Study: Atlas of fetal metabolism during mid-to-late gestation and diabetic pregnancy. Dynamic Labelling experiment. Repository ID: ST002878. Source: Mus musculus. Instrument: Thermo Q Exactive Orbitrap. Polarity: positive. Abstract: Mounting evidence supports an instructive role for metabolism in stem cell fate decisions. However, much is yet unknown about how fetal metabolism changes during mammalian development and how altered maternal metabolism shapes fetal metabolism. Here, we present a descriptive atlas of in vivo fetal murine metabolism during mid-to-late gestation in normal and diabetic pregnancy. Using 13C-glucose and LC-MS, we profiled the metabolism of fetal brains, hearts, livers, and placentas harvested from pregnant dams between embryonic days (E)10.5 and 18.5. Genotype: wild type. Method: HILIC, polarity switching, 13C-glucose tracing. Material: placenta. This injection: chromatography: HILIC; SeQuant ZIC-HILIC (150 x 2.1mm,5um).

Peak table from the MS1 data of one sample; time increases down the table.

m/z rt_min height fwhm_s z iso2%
509.1929 12.12 1.3e4 20 - -
531.1737 12.12 5.4e3 17 - -
382.8748 12.12 4.7e3 116 - -
219.9821 12.12 3.6e3 64 - -
143.0698 12.12 2.8e3 51 - -
303.9017 12.12 2.4e3 34 - -
347.1407 12.17 3.5e4 24 1 -
369.1226 12.17 1.1e4 20 - -
391.1047 12.17 4.5e3 17 - -
256.0578 12.17 4.4e3 129 - -
163.1072 12.17 4.1e3 17 - -
212.1137 12.17 3.5e3 20 - -
163.0384 12.17 3.4e3 74 - -
460.8207 12.17 3.1e3 27 - -
198.1230 12.17 2.7e3 37 - -
306.9057 12.17 2.4e3 34 - -
266.9133 12.23 9.1e3 125 - -
357.9877 12.23 4.8e3 106 - -
130.9574 12.23 3.7e3 122 - -
242.1570 12.23 3.4e3 54 - -
400.8832 12.23 3.1e3 41 - -
388.2519 12.23 2.9e3 41 - -
243.9355 12.23 2.5e3 27 - -
183.1097 12.29 3.8e4 20 - -
372.2144 12.29 3.3e4 20 1 -
205.0917 12.29 2.8e4 20 - -
98.0966 12.29 1.6e4 27 - -
245.0836 12.29 1.2e4 17 - -
250.8907 12.29 1.1e4 122 - -
112.1079 12.29 9.2e3 167 - -
143.1175 12.29 7.8e3 24 - -
378.8726 12.29 4.2e3 75 - -
172.1689 12.29 3.0e3 54 - -
154.1220 12.29 2.6e3 27 - -
81.0450 12.29 2.2e3 20 - -
234.9168 12.34 5.4e4 125 - -
116.1068 12.34 1.3e4 24 - -
162.1252 12.34 8.4e3 20 - -
422.8641 12.34 4.5e3 102 - -
180.9634 12.34 4.4e3 96 - -
240.9174 12.34 3.3e3 68 - -
319.1597 12.34 3.3e3 17 - -
168.9455 12.40 3.1e4 129 - -
340.8805 12.40 1.6e4 119 - -
380.8728 12.40 7.7e3 112 - -
202.9329 12.40 5.6e3 116 - -
362.0215 12.40 5.4e3 122 - -
300.8835 12.40 4.4e3 112 - -
404.8569 12.40 3.7e3 106 - -
87.0443 12.40 3.1e3 102 - -
376.0159 12.40 3.0e3 61 - -
300.8961 12.40 2.9e3 41 - -
139.0861 12.40 2.4e3 44 - -
214.1789 12.40 2.2e3 17 - -
274.9090 12.46 3.6e4 119 - -
405.1977 12.46 2.1e4 176 - -
290.8828 12.46 8.1e3 119 - -
352.9197 12.46 6.7e3 81 - -
344.8903 12.46 5.8e3 116 - -
317.9955 12.46 5.3e3 119 - -
360.8624 12.46 3.5e3 75 - -
117.1021 12.51 1.9e4 30 - -
438.8397 12.51 6.0e3 71 - -
297.9588 12.51 5.3e3 82 - -
452.8782 12.51 4.8e3 82 - -
316.1868 12.51 4.4e3 82 - -
446.8430 12.51 3.9e3 99 - -
103.0866 12.57 7.8e3 37 - -
351.9355 12.57 4.0e3 75 - -
396.9141 12.57 3.8e3 109 - -
362.8958 12.57 3.7e3 71 - -
113.0960 12.57 2.6e3 75 - -
265.9171 12.57 2.5e3 38 - -
664.7824 12.63 2.6e4 37 2 -
202.0678 12.63 6.1e3 82 - -
311.9435 12.63 3.9e3 71 - -
378.8990 12.63 3.6e3 68 - -
332.1837 12.63 3.3e3 17 - -
256.9324 12.63 2.9e3 37 - -
88.0218 12.63 2.6e3 34 - -
206.0662 12.63 2.6e3 27 - -
304.0648 12.68 7.2e4 13 1 -
388.0207 12.68 4.8e4 13 - -
276.0701 12.68 2.9e4 13 - -
286.0543 12.68 2.8e4 13 - -
410.0026 12.68 2.6e4 13 - -
555.1439 12.68 1.7e4 13 - -
258.0596 12.68 1.6e4 13 - -
261.1199 12.68 1.4e4 75 - -
431.9844 12.68 1.4e4 14 - -
335.1559 12.68 5.9e3 82 - -
318.9372 12.68 5.6e3 125 - -
257.9665 12.68 4.8e3 71 - -
406.2008 12.68 4.7e3 166 - -
213.1225 12.68 3.8e3 72 - -
326.8797 12.68 3.3e3 112 - -
206.1512 12.74 5.1e4 20 2 -
112.0757 12.74 1.2e4 152 - -
196.9663 12.74 4.8e3 106 - -
191.0526 12.74 4.5e3 166 - -
137.0245 12.74 4.2e3 219 - -
186.1847 12.74 3.0e3 67 - -
124.0966 12.74 3.0e3 92 - -
101.0791 12.74 2.9e3 51 - -
221.0162 12.74 2.7e3 47 - -
136.0865 12.74 2.4e3 20 - -
131.0811 12.74 2.4e3 17 - -
129.1019 12.79 6.7e4 10 - -
403.0033 12.79 1.2e4 36 - -
94.0653 12.79 5.0e3 778 - -
195.1374 12.79 3.5e3 98 - -
166.0857 12.79 3.3e3 63 - -
133.0856 12.79 3.2e3 63 - -
109.1012 12.85 2.9e4 847 - -
505.1186 12.85 9.8e3 26 - -
420.3167 12.85 6.8e3 89 - -
202.6464 12.85 6.4e3 20 - -
212.1142 12.85 6.0e3 53 - -
153.1017 12.85 3.1e3 74 - -
114.1276 12.85 2.7e3 77 - -
212.0835 12.91 6.0e4 61 - -
311.0340 12.91 2.7e4 23 - -
465.1264 12.91 2.2e4 23 - -
130.0900 12.91 1.6e4 20 - -
375.1362 12.91 1.4e4 16 - -
252.0475 12.91 1.3e4 46 - -
247.0420 12.91 1.3e4 29 - -
363.0449 12.91 1.2e4 33 - -
147.1034 12.91 1.1e4 23 - -
553.1139 12.91 1.1e4 17 - -
502.9957 12.91 1.0e4 33 - -
445.1627 12.91 1.0e4 53 - -
111.0917 12.91 1.0e4 29 - -
147.1314 12.91 9.7e3 13 - -
212.0770 12.91 9.7e3 30 - -
273.0672 12.91 9.3e3 20 - -
212.1270 12.91 8.3e3 72 - -
155.0697 12.91 7.9e3 120 - -
354.0342 12.91 7.8e3 148 - -
96.0639 12.91 5.0e3 187 - -
85.0651 12.91 4.8e3 46 - -
299.2569 12.91 3.4e3 36 - -
185.0681 12.96 6.9e4 20 - -
148.1094 12.96 5.9e4 23 - -
212.0844 12.96 5.8e4 33 - -
402.1626 12.96 5.2e4 20 1 -
399.1549 12.96 4.5e4 20 1 -
207.0499 12.96 4.5e4 23 - -
112.0757 12.96 3.4e4 23 - -
101.1074 12.96 3.4e4 23 - -
315.1990 12.96 2.3e4 13 - -
184.0897 12.96 2.1e4 26 - -
479.1213 12.96 2.0e4 20 - -
423.1808 12.96 1.9e4 23 - -
567.2417 12.96 1.9e4 16 - -
293.2168 12.96 1.7e4 13 - -
337.1807 12.96 1.7e4 13 - -
131.0829 12.96 1.7e4 13 - -
152.0675 12.96 1.2e4 20 - -
603.2304 12.96 1.1e4 13 - -
307.0499 12.96 1.0e4 23 - -
289.0522 12.96 1.0e4 23 - -
633.2125 12.96 1.0e4 20 - -
229.0731 12.96 9.8e3 23 - -
189.0808 12.96 9.8e3 23 - -
413.1624 12.96 9.4e3 17 - -
435.1444 12.96 9.1e3 17 - -
585.2066 12.96 8.2e3 13 - -
207.0914 12.96 7.7e3 23 - -
285.0681 12.96 7.6e3 23 - -
415.1283 12.96 7.3e3 13 - -
570.2495 12.96 7.0e3 17 - -
501.1020 12.96 6.8e3 17 - -
709.9304 12.96 6.7e3 36 - -
170.0913 12.96 6.3e3 20 - -
425.0189 12.96 6.3e3 30 - -
180.1012 12.96 4.5e3 470 - -
481.0136 12.96 4.2e3 23 - -
93.0701 12.96 3.3e3 152 - -
354.2085 12.96 3.3e3 171 - -
147.1182 13.01 3.8e4 17 - -
297.0397 13.01 2.9e4 33 - -
214.6462 13.01 2.5e4 23 - -
385.0267 13.01 1.4e4 33 - -
417.1209 13.01 1.3e4 20 - -
212.1109 13.01 8.7e3 43 - -
469.0131 13.01 7.2e3 16 - -
192.0731 13.01 4.7e3 20 - -
369.0215 13.01 4.0e3 33 - -
164.0078 13.01 3.9e3 33 - -
133.1008 13.01 3.9e3 209 - -
452.3192 13.01 3.7e3 39 - -
424.1440 13.07 7.8e3 23 - -
333.0158 13.07 7.5e3 36 - -
313.0134 13.07 6.7e3 26 - -
710.2169 13.07 5.4e3 100 - -
571.0893 13.07 5.0e3 23 - -
126.0544 13.07 4.6e3 201 - -
236.0805 13.07 4.4e3 49 - -
215.1017 13.07 4.1e3 102 - -
151.0860 13.07 3.6e3 186 - -
123.9641 13.07 2.5e3 30 - -
128.0703 13.12 3.5e4 49 - -
337.0318 13.12 2.1e4 36 - -
147.1191 13.12 2.0e4 19 - -
354.9978 13.12 9.4e3 36 - -
113.1090 13.12 5.7e3 120 - -
289.0265 13.12 5.0e3 16 - -
249.0343 13.12 4.9e3 33 - -
394.9899 13.12 4.7e3 16 - -
234.0884 13.12 4.6e3 23 - -
99.0918 13.17 4.2e3 23 - -
442.9953 13.23 3.9e3 13 - -
228.0055 13.23 2.4e3 13 - -
143.0391 13.29 8.1e4 104 1 -
238.1789 13.29 4.1e3 216 - -
120.0555 13.29 3.2e3 23 - -
185.1277 13.34 1.8e4 26 - -
369.2478 13.34 1.4e4 26 - -
322.9087 13.40 5.0e3 164 - -
146.9251 13.40 4.7e3 284 - -
171.1008 13.40 4.5e3 86 - -
242.8774 13.40 4.0e3 36 - -
264.8880 13.40 3.3e3 17 - -
162.0754 13.40 3.0e3 30 - -
73.0643 13.40 2.8e3 26 - -
179.1278 13.45 5.3e4 27 2 -
357.2480 13.45 4.8e4 23 1 -
174.1232 13.45 1.6e4 16 - -
226.9034 13.45 1.3e4 168 - -
260.1705 13.45 9.0e3 23 - -
332.8669 13.45 5.2e3 27 - -
184.8883 13.45 4.5e3 224 - -
183.1376 13.45 3.5e3 168 - -
186.1848 13.45 3.4e3 36 - -
369.0213 13.45 3.4e3 17 - -
159.0758 13.45 3.1e3 26 - -
144.9270 13.51 6.1e4 258 - -
175.1120 13.51 5.7e4 29 - -
175.1286 13.51 3.0e4 20 - -
175.1059 13.51 1.5e4 23 - -
173.0804 13.51 1.5e4 965 - -
259.0742 13.51 1.1e4 26 - -
184.9192 13.51 6.4e3 114 - -
314.1777 13.51 4.8e3 141 - -
202.8850 13.51 4.6e3 100 - -
187.1070 13.51 4.0e3 222 - -
96.0446 13.51 3.9e3 66 - -
138.0658 13.51 3.3e3 40 - -
161.1359 13.51 3.2e3 39 - -
253.1788 13.51 3.0e3 27 - -
130.0971 13.56 8.0e4 23 1 -
219.0819 13.56 7.5e4 20 - -
386.2050 13.56 6.9e4 20 1 -
157.1079 13.56 2.8e4 26 - -
219.1080 13.56 2.3e4 20 - -
179.0895 13.56 2.3e4 20 - -
70.0649 13.56 1.8e4 20 - -
114.1024 13.56 1.7e4 26 - -
235.0558 13.56 1.1e4 16 - -
241.0636 13.56 1.0e4 16 - -
213.0739 13.56 9.0e3 13 - -
253.0952 13.56 8.7e3 20 - -
325.0453 13.56 8.7e3 16 - -
180.0734 13.56 7.6e3 16 - -
213.1226 13.56 4.4e3 412 - -
292.8749 13.56 4.3e3 33 - -
115.0501 13.56 4.2e3 46 - -
170.0807 13.56 3.9e3 30 - -
206.0887 13.56 3.9e3 575 - -
240.9175 13.56 3.8e3 235 - -
156.1491 13.56 3.6e3 43 - -
102.1279 13.56 3.4e3 57 - -
240.1697 13.56 3.2e3 29 - -
265.9173 13.56 2.9e3 30 - -
228.2312 13.61 5.8e3 190 - -
191.0527 13.61 5.4e3 393 - -
193.1580 13.61 4.6e3 423 - -
215.1016 13.61 3.6e3 53 - -
153.0653 13.61 3.2e3 36 - -
85.0763 13.61 3.0e3 50 - -
104.1022 13.67 3.9e4 23 - -
186.9113 13.67 2.0e4 168 - -
104.1010 13.67 1.5e4 20 - -
296.0503 13.67 1.1e4 214 - -
207.9712 13.67 4.3e3 43 - -
104.0941 13.73 1.1e4 13 - -
290.8828 13.73 6.9e3 168 - -
158.0887 13.73 4.5e3 23 - -
110.0965 13.73 4.0e3 208 - -
356.8541 13.73 3.6e3 20 - -
98.9843 13.73 3.0e3 47 - -
274.9091 13.78 3.0e4 161 - -
148.1157 13.78 8.5e3 20 - -
104.1224 13.78 8.2e3 20 - -
104.1149 13.78 7.0e3 20 - -
160.9009 13.78 5.9e3 73 - -
104.0921 13.78 5.4e3 30 - -
104.1921 13.78 4.2e3 13 - -
99.0441 13.78 4.2e3 120 - -
158.0954 13.78 4.2e3 30 - -
103.0867 13.78 3.9e3 330 - -
346.8794 13.78 3.8e3 67 - -
98.0714 13.78 3.4e3 121 - -
250.8908 13.83 9.9e3 164 - -
380.8721 13.83 5.8e3 137 - -
366.8715 13.83 4.9e3 128 - -
87.0443 13.83 4.4e3 74 - -
332.1838 13.83 4.3e3 83 - -
326.8798 13.83 4.2e3 87 - -
264.8880 13.83 4.1e3 50 - -
445.1178 13.83 4.0e3 67 - -
388.2521 13.83 3.6e3 36 - -
426.8386 13.83 3.4e3 60 - -
120.1017 13.83 3.2e3 30 - -
100.0758 13.89 4.6e4 668 - -
104.1127 13.89 2.0e4 23 - -
252.0241 13.89 1.2e4 231 - -
317.9955 13.89 5.8e3 174 - -
300.8837 13.89 5.7e3 204 - -
266.8956 13.89 5.6e3 141 - -
182.0839 13.89 3.9e3 20 - -
124.9373 13.89 3.8e3 147 - -
113.0960 13.89 3.6e3 53 - -
104.1183 13.94 1.4e4 20 - -
151.6250 13.94 1.2e4 23 - -
104.0979 13.94 6.3e3 20 - -
318.8988 13.94 4.3e3 47 - -
402.0136 13.94 3.9e3 34 - -
148.0600 13.94 3.4e3 294 - -
104.0792 13.94 3.4e3 17 - -
585.9879 13.94 3.3e3 60 - -
246.9207 13.94 3.3e3 34 - -
446.8436 13.94 3.3e3 60 - -
304.8982 14.01 1.1e4 208 - -
145.0966 14.01 3.3e3 37 - -
73.0652 14.01 2.8e3 60 - -
382.8749 14.06 5.6e3 248 - -
404.8567 14.06 5.5e3 117 - -
396.9142 14.06 4.9e3 347 - -
357.9875 14.06 4.8e3 86 - -
369.0216 14.06 3.6e3 23 - -
116.1068 14.11 8.2e3 60 - -
137.0705 14.17 3.4e3 257 - -
124.0966 14.17 3.3e3 27 - -
166.0857 14.17 2.7e3 57 - -
421.1713 14.23 4.3e3 353 - -
93.0701 14.23 4.0e3 395 - -
445.1625 14.23 4.0e3 37 - -
198.1231 14.23 3.1e3 77 - -
278.9142 14.23 2.9e3 24 - -
238.1790 14.28 4.0e3 373 - -
356.8540 14.28 3.7e3 47 - -
186.1848 14.28 3.2e3 128 - -
266.9654 14.28 3.0e3 27 - -
234.0884 14.28 2.7e3 27 - -
123.5940 14.34 6.9e3 27 - -
362.0214 14.34 5.7e3 130 - -
218.9356 14.34 5.5e3 304 - -
191.1634 14.34 3.2e3 23 - -
354.2085 14.34 3.0e3 44 - -
96.0446 14.34 2.5e3 30 - -
199.0955 14.34 2.4e3 54 - -
144.1126 14.39 5.2e4 10 1 -
112.1159 14.39 7.7e3 57 - -
247.1774 14.39 7.6e3 20 - -
202.9329 14.39 5.8e3 158 - -
278.9019 14.39 5.7e3 228 - -
344.8900 14.39 4.2e3 218 - -
240.1697 14.39 3.0e3 20 - -
194.0769 14.39 2.7e3 20 - -
234.9168 14.45 4.8e4 184 - -
168.9455 14.45 2.7e4 258 - -
404.1731 14.45 2.0e4 36 1 -
400.2210 14.45 1.9e4 27 - -
244.9317 14.45 1.1e4 304 - -
198.1121 14.45 7.6e3 44 - -
268.1619 14.45 6.5e3 23 - -
290.1696 14.45 5.6e3 23 - -
132.1015 14.45 4.1e3 137 - -
228.0056 14.45 2.4e3 30 - -
144.1127 14.50 7.4e4 17 1 -
190.1311 14.50 4.7e4 23 - -
211.1160 14.50 2.5e4 23 - -
172.1074 14.50 2.1e4 23 - -
340.8805 14.50 1.3e4 147 - -
233.1234 14.50 6.7e3 17 - -
204.9218 14.50 3.2e3 27 - -
155.0810 14.50 3.1e3 27 - -
213.1838 14.50 3.0e3 68 - -
422.8366 14.50 3.0e3 51 - -
115.9640 14.50 2.9e3 44 - -
85.0651 14.50 2.6e3 71 - -
161.1361 14.50 2.5e3 47 - -
186.2211 14.50 2.5e3 50 - -
200.1834 14.50 2.4e3 27 - -
257.1791 14.56 4.7e4 27 - -
233.1486 14.56 1.8e4 27 - -
254.1691 14.56 1.4e4 27 1 -
189.1410 14.56 1.1e4 30 - -
